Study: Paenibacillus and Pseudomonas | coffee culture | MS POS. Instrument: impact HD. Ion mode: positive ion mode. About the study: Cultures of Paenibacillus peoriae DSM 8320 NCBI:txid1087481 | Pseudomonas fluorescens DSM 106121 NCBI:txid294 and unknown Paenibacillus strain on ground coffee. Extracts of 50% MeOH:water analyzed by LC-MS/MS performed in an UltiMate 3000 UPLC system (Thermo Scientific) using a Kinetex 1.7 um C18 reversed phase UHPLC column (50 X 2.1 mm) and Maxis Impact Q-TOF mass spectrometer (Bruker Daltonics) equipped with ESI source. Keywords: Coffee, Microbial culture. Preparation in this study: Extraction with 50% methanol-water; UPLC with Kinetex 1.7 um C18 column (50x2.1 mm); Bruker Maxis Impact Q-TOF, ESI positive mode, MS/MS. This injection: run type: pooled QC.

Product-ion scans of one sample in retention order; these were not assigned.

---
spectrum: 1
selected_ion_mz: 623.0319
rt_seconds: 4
peakList:
  623.033: 100.0
  540.003: 78.2
  477.984: 32.1
  558.015: 23.8
  475.988: 16.8
  393.960: 14.9
  455.980: 12.6
  413.971: 11.0
  415.965: 10.7
  541.004: 10.2
  331.939: 5.5
  351.950: 5.4
  457.978: 4.1
  478.984: 3.9

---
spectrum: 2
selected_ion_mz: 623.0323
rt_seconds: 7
peakList:
  623.033: 100.0
  540.003: 70.6
  558.014: 29.0
  477.984: 28.2
  475.988: 14.9
  393.960: 12.5
  415.963: 10.3
  455.980: 9.7
  413.968: 9.3
  541.007: 9.1
  331.940: 7.7
  351.947: 4.6
  289.925: 4.0
  457.977: 3.8

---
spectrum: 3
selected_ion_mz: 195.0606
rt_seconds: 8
peakList:
  138.030: 100.0
  195.061: 30.6
  110.030: 22.4
  123.004: 13.2
  139.033: 7.9
  83.013: 6.3
  108.998: 3.6
  132.921: 2.7
  150.934: 2.2

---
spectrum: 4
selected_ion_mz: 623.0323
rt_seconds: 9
peakList:
  623.033: 100.0
  540.003: 67.5
  558.015: 27.3
  477.984: 24.4
  475.988: 12.8
  455.980: 12.1
  393.961: 12.1
  413.969: 11.7
  415.964: 10.8
  541.005: 7.8
  331.941: 6.8
  289.925: 5.2
  353.943: 4.8
  351.947: 4.4
  457.975: 3.8

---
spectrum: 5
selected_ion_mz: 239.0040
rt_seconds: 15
peakList:
  98.931: 100.0
  178.994: 87.8
  116.946: 64.4
  181.980: 49.0
  163.968: 43.6
  197.007: 34.3
  134.960: 29.2
  160.980: 23.7
  118.979: 20.1
  179.995: 17.0
  136.977: 15.9
  152.973: 15.1
  154.990: 12.8
  136.991: 11.8
  184.956: 11.8
  180.990: 11.6
  194.975: 11.3
  145.952: 10.5
  176.958: 9.8
  165.966: 9.3
  100.964: 8.7
  199.003: 8.7
  151.964: 7.5
  164.969: 7.4
  183.979: 7.0
  198.010: 6.7
  169.977: 6.2
  162.977: 6.1
  138.987: 5.8
  158.932: 5.5
  116.982: 5.3
  156.989: 4.6
  147.950: 4.2
  99.934: 4.1
  146.955: 3.8
  199.983: 3.7

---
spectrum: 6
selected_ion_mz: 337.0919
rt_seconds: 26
peakList:
  197.948: 100.0
  215.960: 86.1
  179.934: 42.0
  101.907: 36.9
  119.922: 17.3
  194.973: 10.4
  137.935: 8.6
  216.961: 6.5
  98.931: 6.3
  155.947: 6.2
  200.937: 5.6
  257.961: 5.5
  116.947: 4.6
  176.958: 4.6
  196.971: 4.5
  199.943: 4.4
  217.956: 3.6
  337.093: 3.4
  200.992: 3.4
  198.951: 3.3
  181.936: 3.3
  134.959: 2.8
  212.986: 2.7
  158.975: 2.5
  178.958: 2.5
  182.974: 2.4
  182.922: 2.3
  279.008: 2.3
  214.980: 2.2
  195.980: 2.2
  219.951: 2.1
  102.929: 2.0
  195.062: 2.0

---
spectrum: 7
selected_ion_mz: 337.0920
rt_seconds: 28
peakList:
  197.948: 100.0
  215.961: 85.2
  101.907: 43.2
  179.935: 42.5
  119.921: 10.5
  155.950: 9.0
  194.973: 8.6
  196.971: 8.0
  137.934: 7.9
  176.960: 7.6
  134.959: 6.8
  98.932: 6.5
  116.946: 5.3
  199.943: 4.9
  178.958: 3.8
  217.963: 3.8
  212.986: 3.8
  164.911: 3.6
  216.970: 3.6
  275.972: 3.6
  200.987: 3.4
  257.958: 3.1
  200.934: 2.8
  198.951: 2.7
  102.922: 2.6
  233.971: 2.5
  337.092: 2.4
  214.983: 2.4
  257.044: 2.2

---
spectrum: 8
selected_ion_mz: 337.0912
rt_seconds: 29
peakList:
  215.960: 100.0
  197.948: 95.9
  179.934: 59.1
  101.906: 44.3
  119.923: 12.4
  194.972: 12.2
  155.948: 10.8
  137.935: 9.2
  176.960: 9.0
  98.933: 8.9
  200.990: 7.6
  257.959: 7.2
  196.970: 7.0
  198.954: 6.6
  116.945: 5.9
  199.947: 5.6
  182.925: 4.2
  217.957: 4.0
  164.908: 3.6
  200.936: 3.4
  201.942: 3.3
  214.979: 2.8
  102.926: 2.7
  195.061: 2.7
  180.947: 2.6
  195.976: 2.5
  279.011: 2.4
  216.984: 2.3
  120.939: 2.2
  134.959: 2.2

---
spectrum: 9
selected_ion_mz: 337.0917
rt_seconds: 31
peakList:
  197.947: 100.0
  215.961: 82.0
  101.907: 44.1
  179.934: 40.8
  119.921: 22.1
  137.934: 11.9
  194.973: 11.7
  98.932: 9.6
  196.969: 9.6
  155.948: 6.9
  212.986: 6.5
  257.958: 6.2
  176.960: 5.5
  216.963: 5.1
  217.958: 5.0
  275.971: 4.8
  200.990: 4.4
  198.950: 4.3
  337.091: 3.9
  116.947: 3.7
  199.945: 3.6
  178.957: 3.5
  200.935: 3.5
  195.060: 3.4
  134.961: 3.1
  152.973: 2.8
  181.933: 2.7
  214.983: 2.6
  100.931: 2.3
  213.990: 2.0

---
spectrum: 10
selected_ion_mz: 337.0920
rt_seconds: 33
peakList:
  197.948: 100.0
  215.961: 99.1
  179.935: 50.2
  101.907: 42.9
  119.921: 21.1
  194.971: 11.5
  98.931: 10.7
  137.935: 9.4
  155.950: 8.5
  196.970: 8.2
  116.946: 7.0
  199.944: 6.8
  217.956: 6.7
  178.956: 6.2
  257.960: 5.7
  198.965: 5.6
  200.991: 5.5
  134.961: 4.6
  337.090: 4.4
  212.987: 4.3
  216.962: 4.1
  176.958: 4.0
  200.934: 3.5
  182.920: 3.3
  195.063: 3.1
  181.932: 3.0
  292.967: 2.9
  180.937: 2.8
  258.964: 2.7
  180.949: 2.6
  275.968: 2.1
  201.940: 2.0

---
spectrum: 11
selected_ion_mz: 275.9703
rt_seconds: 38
peakList:
  196.063: 100.0
  195.061: 84.6
  138.030: 57.3
  98.931: 44.9
  116.945: 29.6
  139.033: 23.4
  134.961: 22.1
  132.921: 19.3
  150.934: 18.0
  176.960: 14.2
  115.966: 12.8
  194.976: 12.5
  197.065: 9.7
  124.972: 8.6
  110.030: 7.8
  146.969: 6.4
  158.972: 6.2
  212.982: 6.0
  158.918: 5.4
  125.970: 4.9
  174.012: 4.8
  183.013: 4.6
  209.959: 4.6
  145.972: 4.6
  152.974: 4.4
  78.974: 4.3
  197.099: 4.2
  90.901: 4.1
  213.950: 3.9
  184.018: 3.8
  185.931: 3.8
  149.931: 3.2
  183.920: 3.1
  148.939: 3.1
  153.011: 3.0
  192.954: 3.0

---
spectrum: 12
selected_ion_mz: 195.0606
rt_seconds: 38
peakList:
  138.030: 100.0
  195.061: 30.6
  110.030: 23.7
  123.004: 12.4
  139.033: 6.8
  83.013: 5.0
  108.998: 2.9
  150.935: 2.6
  132.921: 2.1
